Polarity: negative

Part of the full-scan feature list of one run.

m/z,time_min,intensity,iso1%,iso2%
102.950,8.63,2.2e1,-,-
103.919,8.63,1.6e1,-,-
206.972,8.63,1.4e1,-,-
172.867,8.63,7.4e0,-,-
170.836,8.63,9.1e0,-,-
557.069,8.63,4.1e0,-,-
200.849,8.63,3.0e0,-,-
134.986,8.64,1.2e1,-,-
141.869,8.64,7.1e0,-,-
137.004,8.65,3.2e1,-,-
127.933,8.66,3.0e0,-,-
125.871,8.67,3.2e1,-,-
168.839,8.67,1.4e1,-,-
114.933,8.67,1.0e1,-,-
123.899,8.67,7.1e0,-,-
368.972,8.67,5.1e0,-,-
125.918,8.68,1.2e1,-,-
151.875,8.68,6.1e0,-,-
183.013,8.69,1.7e1,-,-
120.901,8.69,3.0e0,-,-
100.931,8.70,2.6e1,-,-
135.899,8.70,1.0e1,-,-
122.894,8.70,9.1e0,-,-
143.935,8.70,4.1e0,-,-
195.809,8.71,1.5e1,-,-
152.904,8.71,5.1e0,-,-
157.867,8.73,7.2e0,-,-
180.860,8.73,4.3e0,-,-
103.920,8.74,1.5e1,-,-
197.809,8.74,1.4e1,-,-
144.925,8.74,1.1e1,-,-
144.873,8.74,2.0e0,-,-
234.862,8.74,2.0e0,-,-
155.872,8.74,7.1e0,-,-
138.016,8.74,3.0e0,-,-
750.519,8.74,2.0e0,-,-
102.947,8.75,2.6e1,-,-
125.928,8.75,1.5e1,-,-
112.983,8.75,9.1e0,-,-
179.846,8.75,5.1e0,-,-
219.857,8.75,4.1e0,-,-
169.863,8.75,3.0e0,-,-
160.843,8.76,1.6e1,-,-
172.832,8.76,1.2e1,-,-
144.919,8.78,1.3e1,-,-
170.872,8.78,5.6e0,-,-
127.935,8.78,5.1e0,-,-
114.935,8.79,1.6e1,-,-
217.858,8.79,1.4e1,-,-
229.017,8.79,3.7e0,-,-
260.831,8.79,2.0e0,-,-
141.868,8.79,1.2e1,-,-
153.871,8.79,7.1e0,-,-
209.155,8.79,4.1e0,-,-
173.868,8.80,1.2e1,-,-
230.814,8.80,3.0e0,-,-
115.919,8.81,4.1e1,-,-
125.873,8.81,4.0e1,8,-
162.837,8.81,2.2e1,-,-
168.831,8.81,1.0e1,-,-
148.896,8.81,3.0e0,-,-
325.191,8.81,3.0e0,-,-
180.896,8.82,7.1e0,-,-
171.895,8.82,5.4e0,-,-
174.825,8.82,5.1e0,-,-
675.651,8.82,2.0e0,-,-
100.929,8.83,2.3e1,-,-
146.933,8.83,1.0e1,-,-
143.989,8.83,4.1e0,-,-
129.870,8.84,4.1e0,-,-
405.259,8.85,1.2e1,-,-
112.982,8.85,7.1e0,-,-
162.928,8.85,5.1e0,-,-
137.895,8.85,4.1e0,-,-
209.145,8.85,3.0e0,-,-
181.843,8.85,2.0e0,-,-
118.919,8.85,7.5e0,-,-
577.108,8.85,5.1e0,-,-
195.810,8.86,1.0e1,-,-
187.845,8.86,7.1e0,-,-
127.871,8.87,2.7e1,-,-
125.930,8.87,1.3e1,-,-
164.839,8.87,8.1e0,-,-
136.894,8.88,1.6e1,-,-
162.984,8.88,1.5e1,-,-
114.931,8.88,1.3e1,-,-
243.792,8.88,3.0e0,-,-
160.844,8.89,1.6e1,-,-
168.842,8.89,9.5e0,-,-
225.891,8.89,6.1e0,-,-
196.898,8.89,3.0e0,-,-
197.810,8.90,1.6e1,-,-
145.929,8.90,1.1e1,-,-
150.909,8.90,3.6e0,-,-
134.892,8.91,2.1e1,-,-
101.932,8.91,1.1e1,-,-
129.863,8.91,6.1e0,-,-
146.939,8.93,1.5e1,-,-
153.870,8.94,9.1e0,-,-
676.013,8.96,1.9e1,-,-
512.027,8.96,3.7e1,-,-
647.017,8.96,2.6e1,-,-
163.856,8.96,8.1e0,-,-
520.058,8.97,3.4e1,29,-
162.839,8.97,1.5e1,-,-
647.313,8.97,1.2e1,-,-
127.876,8.97,1.2e1,-,-
633.984,8.97,6.1e0,-,-
501.118,8.98,2.0e1,-,-
206.973,8.98,1.7e1,-,-
824.229,8.98,1.5e1,-,-
514.023,8.99,9.1e0,-,-
172.833,9.00,1.5e1,-,-
178.976,9.00,1.3e1,-,-
144.920,9.00,1.3e1,-,-
145.928,9.01,9.1e0,-,-
511.094,9.01,3.0e1,-,-
117.924,9.01,1.7e1,-,-
161.864,9.02,1.3e1,-,-
159.869,9.02,1.2e1,-,-
162.982,9.03,1.4e1,-,-
117.928,9.05,2.4e1,-,-
101.941,9.06,6.1e0,-,-
531.074,9.07,4.9e1,-,-
520.046,9.07,1.6e1,-,-
123.899,9.07,1.0e1,-,-
127.940,9.07,3.0e0,-,-
122.891,9.08,6.1e0,-,-
114.941,9.10,9.1e0,-,-
174.832,9.10,6.4e0,-,-
146.935,9.11,1.6e1,-,-
162.842,9.11,1.4e1,-,-
824.265,9.11,7.0e0,-,-
221.151,9.12,2.7e1,-,-
143.867,9.12,6.1e0,-,-
528.096,9.12,1.2e1,-,-
115.919,9.13,4.9e1,-,-
197.806,9.13,9.4e0,-,-
102.945,9.14,2.6e1,-,-
134.890,9.14,2.2e1,-,-
492.054,9.14,5.1e0,-,-
151.873,9.15,7.1e0,-,-
438.093,9.15,6.9e0,-,-
531.085,9.16,4.6e1,-,-
100.931,9.16,2.8e1,-,-
136.890,9.16,1.8e1,-,-
405.267,9.16,1.6e1,-,-
101.937,9.16,1.3e1,-,-
145.930,9.16,1.2e1,-,-
146.939,9.17,1.4e1,-,-
522.068,9.18,9.1e0,-,-
160.841,9.18,1.9e1,-,-
532.103,9.18,1.4e1,-,-
511.079,9.20,1.5e1,-,-
137.007,9.21,3.9e1,-,-
520.058,9.21,2.1e1,-,-
172.829,9.21,1.6e1,-,-
486.098,9.21,6.1e0,-,-
580.072,9.22,6.1e0,-,-
207.835,9.23,1.1e1,-,-
153.869,9.23,5.5e0,-,-
647.017,9.23,1.6e1,-,-
162.978,9.23,1.3e1,-,-
103.919,9.23,1.2e1,-,-
199.803,9.24,7.1e0,-,-
190.920,9.24,5.6e0,-,-
127.870,9.25,2.4e1,-,-
510.031,9.25,1.9e1,-,-
125.872,9.26,3.2e1,-,-
117.927,9.26,1.8e1,-,-
145.929,9.26,1.0e1,-,-
216.859,9.26,7.1e0,-,-
146.933,9.27,9.9e0,-,-
676.016,9.29,1.2e1,-,-
630.015,9.29,8.1e0,-,-
110.948,9.29,4.1e0,-,-
144.923,9.29,1.4e1,-,-
125.924,9.29,9.6e0,-,-
218.864,9.29,9.1e0,-,-
134.983,9.30,1.4e1,-,-
522.043,9.30,7.7e0,-,-
112.985,9.30,6.7e0,-,-
174.872,9.32,9.1e0,-,-
531.089,9.33,3.9e1,-,-
512.019,9.33,1.3e1,-,-
170.835,9.34,2.0e1,-,-
161.863,9.34,1.5e1,-,-
183.016,9.34,1.4e1,-,-
294.176,9.34,8.3e0,-,-
153.876,9.34,5.1e0,-,-
405.266,9.34,2.1e1,-,-
221.154,9.34,1.5e1,-,-
168.833,9.34,1.0e1,-,-
486.086,9.34,6.1e0,-,-
222.151,9.34,4.1e0,-,-
195.809,9.35,1.2e1,-,-
150.897,9.35,4.1e0,-,-
130.890,9.35,3.0e0,-,-
236.104,9.36,2.8e1,-,-
174.867,9.36,1.1e1,-,-
134.896,9.37,1.7e1,-,-
134.987,9.38,1.3e1,-,-
501.121,9.38,1.1e1,-,-
485.280,9.38,6.1e0,-,-
100.931,9.40,2.7e1,-,-
160.843,9.40,2.1e1,-,-
125.933,9.40,1.5e1,-,-
237.101,9.40,6.6e0,-,-
133.904,9.40,3.0e0,-,-
127.870,9.41,1.7e1,-,-
197.806,9.41,1.2e1,-,-
129.867,9.41,6.1e0,-,-
145.925,9.42,1.8e1,-,-
325.194,9.42,4.1e0,-,-
168.835,9.44,8.1e0,-,-
206.819,9.44,5.1e0,-,-
117.928,9.45,2.8e1,-,-
199.853,9.45,1.0e1,-,-
209.830,9.45,6.1e0,-,-
118.993,9.47,8.1e0,-,-
485.271,9.47,4.1e0,-,-
162.839,9.49,2.3e1,-,-
146.941,9.49,1.7e1,-,-
221.154,9.49,1.5e1,-,-
141.870,9.49,1.3e1,-,-
112.984,9.49,7.3e0,-,-
137.891,9.49,6.1e0,-,-
113.924,9.49,4.4e0,-,-
262.833,9.49,4.4e0,-,-
368.980,9.50,3.6e1,-,-
438.095,9.50,8.1e0,-,-
119.915,9.50,4.2e0,-,-
206.826,9.50,4.1e0,-,-
155.869,9.51,9.1e0,-,-
122.899,9.51,8.1e0,-,-
198.863,9.51,4.1e0,-,-
134.891,9.53,1.5e1,-,-
136.892,9.53,1.2e1,-,-
103.921,9.53,9.1e0,-,-
161.901,9.53,4.1e0,-,-
159.865,9.54,1.3e1,-,-
102.948,9.55,2.8e1,-,-
144.922,9.55,1.2e1,-,-
135.898,9.55,6.1e0,-,-
162.981,9.56,1.8e1,-,-
188.838,9.56,5.1e0,-,-
557.698,9.56,2.0e0,-,-
127.870,9.58,1.9e1,-,-
183.018,9.58,1.2e1,-,-
200.855,9.58,8.1e0,-,-
123.900,9.58,7.1e0,-,-
134.982,9.59,1.2e1,-,-
186.847,9.59,4.1e0,-,-
112.979,9.60,4.1e0,-,-
201.810,9.60,2.1e0,-,-
125.928,9.61,1.5e1,-,-
157.863,9.61,9.1e0,-,-
262.847,9.61,6.1e0,-,-
143.986,9.61,3.0e0,-,-
151.878,9.63,9.1e0,-,-
162.987,9.64,1.7e1,-,-
206.972,9.64,1.4e1,-,-
218.994,9.64,3.0e0,-,-
405.266,9.65,2.4e1,-,-
179.841,9.65,5.1e0,-,-
160.924,9.65,3.0e0,-,-
340.203,9.65,3.0e0,-,-
170.832,9.66,2.0e1,-,-
122.893,9.66,7.1e0,-,-
274.803,9.66,3.0e0,-,-
199.848,9.67,1.3e1,-,-
129.866,9.67,6.1e0,-,-
153.869,9.67,6.1e0,-,-
176.829,9.67,5.1e0,-,-
175.877,9.67,3.0e0,-,-
134.892,9.67,2.0e1,-,-
150.916,9.67,6.1e0,-,-
406.275,9.67,5.2e0,-,-
195.814,9.68,2.1e1,-,-
114.934,9.68,1.0e1,-,-
130.878,9.68,3.0e0,-,-
100.932,9.70,2.5e1,-,-
125.923,9.70,1.5e1,-,-
103.919,9.70,1.4e1,-,-
168.837,9.70,9.9e0,-,-
206.838,9.70,3.0e0,-,-
151.878,9.72,8.1e0,-,-
160.839,9.72,2.4e1,-,-
145.931,9.72,1.0e1,-,-
187.980,9.72,8.9e0,-,-
162.982,9.73,1.4e1,-,-
171.924,9.74,3.0e0,-,-
178.978,9.75,1.1e1,-,-
339.200,9.75,1.0e1,-,-
177.843,9.75,9.1e0,-,-
218.860,9.75,7.8e0,-,-
126.879,9.75,6.7e0,-,-
174.824,9.75,6.1e0,-,-
129.871,9.75,6.1e0,-,-
144.915,9.77,8.5e0,-,-
115.920,9.78,4.6e1,-,-
141.869,9.78,1.1e1,-,-
145.882,9.78,2.0e0,-,-
168.988,9.78,8.1e0,-,-
170.836,9.79,1.8e1,-,-
143.986,9.80,3.0e0,-,-
143.868,9.81,9.2e0,-,-
178.971,9.81,8.9e0,-,-
171.868,9.81,6.1e0,-,-
186.848,9.81,5.1e0,-,-
117.928,9.82,2.6e1,-,-
285.930,9.82,2.0e0,-,-
125.926,9.83,1.4e1,-,-
135.899,9.83,1.2e1,-,-
118.929,9.83,1.1e1,-,-
125.873,9.84,3.8e1,-,-
100.932,9.84,2.9e1,-,-
174.833,9.84,1.2e1,-,-
151.886,9.84,5.1e0,-,-
195.812,9.86,2.2e1,-,-
188.850,9.86,6.9e0,-,-
119.004,9.86,4.1e0,-,-
118.991,9.88,8.7e0,-,-
162.983,9.89,1.3e1,-,-
128.929,9.89,5.1e0,-,-
215.864,9.89,7.1e0,-,-
182.861,9.90,7.1e0,-,-
189.862,9.90,6.1e0,-,-
188.900,9.90,5.1e0,-,-
395.245,9.90,3.0e0,-,-
101.939,9.91,8.0e0,-,-
368.979,9.92,1.3e1,-,-
187.981,9.92,1.1e1,-,-
197.808,9.93,2.6e1,-,-
102.947,9.94,2.3e1,-,-
159.865,9.94,1.4e1,-,-
307.759,9.94,3.0e0,-,-
134.987,9.95,1.4e1,-,-
162.836,9.97,1.7e1,-,-
195.813,9.99,2.2e1,-,-
178.978,9.99,1.2e1,-,-
134.992,10.00,1.0e1,-,-
101.942,10.00,9.1e0,-,-
153.867,10.00,8.1e0,-,-
151.874,10.00,3.2e0,-,-
134.891,10.00,2.0e1,-,-
187.979,10.01,1.2e1,-,-
124.887,10.01,4.1e0,-,-
103.919,10.02,1.4e1,-,-
170.831,10.03,2.0e1,-,-
114.930,10.03,1.4e1,-,-
249.157,10.03,1.1e1,-,-
181.836,10.03,4.1e0,-,-
117.928,10.04,2.4e1,-,-
125.926,10.04,1.6e1,-,-
265.146,10.04,1.1e1,-,-
406.278,10.04,6.1e0,-,-
206.978,10.05,1.2e1,-,-
101.932,10.05,9.0e0,-,-
200.860,10.05,6.1e0,-,-
136.882,10.06,8.7e0,-,-
405.266,10.07,2.4e1,-,-
172.835,10.07,1.5e1,-,-
183.012,10.07,1.5e1,-,-
159.868,10.07,1.2e1,-,-
144.919,10.07,7.1e0,-,-
134.981,10.08,8.1e0,-,-
127.869,10.09,2.6e1,-,-
199.851,10.09,1.4e1,-,-
485.266,10.09,1.3e1,-,-
157.869,10.09,4.1e0,-,-
146.936,10.10,1.3e1,-,-
162.841,10.11,2.6e1,-,-
125.871,10.11,3.4e1,-,-
114.935,10.12,1.5e1,-,-
152.901,10.12,6.1e0,-,-
162.982,10.13,1.1e1,-,-
100.929,10.14,1.9e1,-,-
206.974,10.14,1.4e1,-,-
125.932,10.14,8.4e0,-,-
134.892,10.16,1.8e1,-,-
721.363,10.16,1.3e1,-,-
199.809,10.16,1.2e1,-,-
187.849,10.16,5.1e0,-,-
178.980,10.16,1.2e1,-,-
164.841,10.16,8.1e0,-,-
137.008,10.17,4.1e1,-,-
127.874,10.17,2.0e1,-,-
118.925,10.17,9.3e0,-,-
174.878,10.17,8.1e0,-,-
171.868,10.17,6.1e0,-,-
136.889,10.18,8.1e0,-,-
287.777,10.19,5.1e0,-,-
122.893,10.21,7.0e0,-,-
168.840,10.22,1.4e1,-,-
103.917,10.22,1.2e1,-,-
146.933,10.22,9.1e0,-,-
100.931,10.23,2.9e1,-,-
102.949,10.23,2.2e1,-,-
218.857,10.23,6.1e0,-,-
